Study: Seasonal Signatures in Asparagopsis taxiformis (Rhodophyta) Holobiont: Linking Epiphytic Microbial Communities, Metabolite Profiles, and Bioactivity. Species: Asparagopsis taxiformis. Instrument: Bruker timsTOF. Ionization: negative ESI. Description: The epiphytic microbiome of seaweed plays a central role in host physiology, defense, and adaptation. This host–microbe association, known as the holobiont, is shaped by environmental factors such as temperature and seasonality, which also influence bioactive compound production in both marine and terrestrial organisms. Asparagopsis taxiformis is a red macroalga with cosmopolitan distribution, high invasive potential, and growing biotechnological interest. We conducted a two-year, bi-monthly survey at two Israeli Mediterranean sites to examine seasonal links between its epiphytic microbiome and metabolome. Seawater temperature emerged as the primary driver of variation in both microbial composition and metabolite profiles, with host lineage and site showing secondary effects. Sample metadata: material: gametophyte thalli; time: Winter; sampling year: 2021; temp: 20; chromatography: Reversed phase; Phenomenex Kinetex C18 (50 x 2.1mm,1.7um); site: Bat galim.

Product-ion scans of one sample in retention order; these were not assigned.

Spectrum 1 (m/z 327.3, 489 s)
Peak m/z | 327.3
Intensity | 1000

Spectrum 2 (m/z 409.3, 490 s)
Peak m/z | 389.3 | 390.3 | 391.3 | 409.3
Intensity | 195 | 263 | 187 | 1000

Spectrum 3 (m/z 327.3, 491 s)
Peak m/z | 111.1 | 327.3
Intensity | 97 | 1000

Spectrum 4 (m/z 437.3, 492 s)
Peak m/z | 153.0 | 283.3 | 437.3
Intensity | 275 | 1000 | 475

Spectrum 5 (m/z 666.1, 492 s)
Peak m/z | 126.9 | 666.1
Intensity | 180 | 1000

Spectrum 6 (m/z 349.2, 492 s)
Peak m/z | 138.9 | 349.2
Intensity | 67 | 1000

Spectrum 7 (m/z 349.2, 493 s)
Peak m/z | 244.5 | 349.2
Intensity | 18 | 1000

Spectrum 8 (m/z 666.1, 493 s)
Peak m/z | 666.1
Intensity | 1000

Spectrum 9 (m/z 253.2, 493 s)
Peak m/z | 253.2
Intensity | 1000

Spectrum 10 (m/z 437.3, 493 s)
Peak m/z | 153.0 | 232.2 | 283.3 | 437.3
Intensity | 304 | 272 | 842 | 1000

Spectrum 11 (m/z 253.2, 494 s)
Peak m/z | 253.2
Intensity | 1000

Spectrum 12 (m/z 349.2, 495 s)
Peak m/z | 299.4 | 349.2 | 349.3
Intensity | 28 | 1000 | 34

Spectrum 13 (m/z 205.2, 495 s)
Peak m/z | 189.1 | 205.2
Intensity | 36 | 1000

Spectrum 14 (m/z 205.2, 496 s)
Peak m/z | 189.1 | 205.2
Intensity | 17 | 1000

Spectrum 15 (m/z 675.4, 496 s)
Peak m/z | 591.2 | 675.4
Intensity | 227 | 1000

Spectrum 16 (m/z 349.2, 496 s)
Peak m/z | 253.2 | 349.2 | 349.3
Intensity | 50 | 1000 | 56

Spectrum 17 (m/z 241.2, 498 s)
Peak m/z | 241.2
Intensity | 1000

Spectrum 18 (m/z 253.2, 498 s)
Peak m/z | 128.8 | 253.2
Intensity | 15 | 1000

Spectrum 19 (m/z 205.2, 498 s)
Peak m/z | 189.1 | 205.2
Intensity | 30 | 1000

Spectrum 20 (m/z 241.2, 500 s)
Peak m/z | 241.2
Intensity | 1000

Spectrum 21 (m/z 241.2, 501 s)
Peak m/z | 241.2
Intensity | 1000

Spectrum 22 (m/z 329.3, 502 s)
Peak m/z | 311.3 | 313.3 | 329.2 | 329.3
Intensity | 67 | 92 | 42 | 1000

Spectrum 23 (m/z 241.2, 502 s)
Peak m/z | 241.2
Intensity | 1000

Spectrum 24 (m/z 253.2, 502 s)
Peak m/z | 235.2 | 253.2
Intensity | 40 | 1000

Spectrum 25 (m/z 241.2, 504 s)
Peak m/z | 223.1 | 241.2
Intensity | 64 | 1000

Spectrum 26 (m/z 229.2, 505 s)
Peak m/z | 113.0 | 229.2
Intensity | 131 | 1000

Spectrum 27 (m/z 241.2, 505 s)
Peak m/z | 241.2
Intensity | 1000

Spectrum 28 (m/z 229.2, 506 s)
Peak m/z | 106.0 | 229.2
Intensity | 42 | 1000

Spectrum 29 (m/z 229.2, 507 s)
Peak m/z | 119.1 | 229.2
Intensity | 96 | 1000

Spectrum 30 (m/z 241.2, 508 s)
Peak m/z | 241.2
Intensity | 1000

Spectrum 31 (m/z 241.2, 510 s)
Peak m/z | 241.2
Intensity | 1000

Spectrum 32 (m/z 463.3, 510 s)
Peak m/z | 126.9 | 301.2 | 463.3
Intensity | 181 | 139 | 1000

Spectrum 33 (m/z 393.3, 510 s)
Peak m/z | 393.3
Intensity | 1000

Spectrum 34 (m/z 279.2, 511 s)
Peak m/z | 279.2
Intensity | 1000

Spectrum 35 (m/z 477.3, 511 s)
Peak m/z | 477.3
Intensity | 1000

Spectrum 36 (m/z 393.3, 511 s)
Peak m/z | 220.1 | 393.3
Intensity | 207 | 1000

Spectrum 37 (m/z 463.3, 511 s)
Peak m/z | 126.9 | 301.2 | 463.3
Intensity | 191 | 274 | 1000

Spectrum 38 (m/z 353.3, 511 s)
Peak m/z | 353.3
Intensity | 1000

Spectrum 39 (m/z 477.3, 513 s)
Peak m/z | 476.3 | 477.3
Intensity | 195 | 1000

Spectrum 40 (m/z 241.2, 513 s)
Peak m/z | 241.2
Intensity | 1000

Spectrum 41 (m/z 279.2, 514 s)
Peak m/z | 134.0 | 279.2 | 279.5
Intensity | 6 | 1000 | 11

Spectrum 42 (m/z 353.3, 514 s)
Peak m/z | 335.3 | 353.3
Intensity | 148 | 1000

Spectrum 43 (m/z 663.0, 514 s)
Peak m/z | 126.9 | 365.2 | 591.0 | 627.0 | 661.0 | 663.0
Intensity | 269 | 196 | 306 | 192 | 404 | 1000

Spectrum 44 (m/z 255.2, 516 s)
Peak m/z | 254.2 | 255.2
Intensity | 393 | 1000

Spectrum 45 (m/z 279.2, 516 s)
Peak m/z | 118.7 | 279.2
Intensity | 11 | 1000

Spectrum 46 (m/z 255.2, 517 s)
Peak m/z | 254.2 | 255.2
Intensity | 582 | 1000

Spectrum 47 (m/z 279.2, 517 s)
Peak m/z | 163.0 | 279.2
Intensity | 14 | 1000

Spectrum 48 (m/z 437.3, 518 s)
Peak m/z | 437.3
Intensity | 1000

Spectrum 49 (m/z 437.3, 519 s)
Peak m/z | 125.0 | 379.3 | 437.3
Intensity | 339 | 461 | 1000

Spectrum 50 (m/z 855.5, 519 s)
Peak m/z | 126.9 | 855.5
Intensity | 647 | 1000

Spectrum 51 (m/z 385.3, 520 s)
Peak m/z | 292.4 | 305.2 | 339.3 | 341.2 | 367.2
Intensity | 766 | 1000 | 667 | 568 | 481
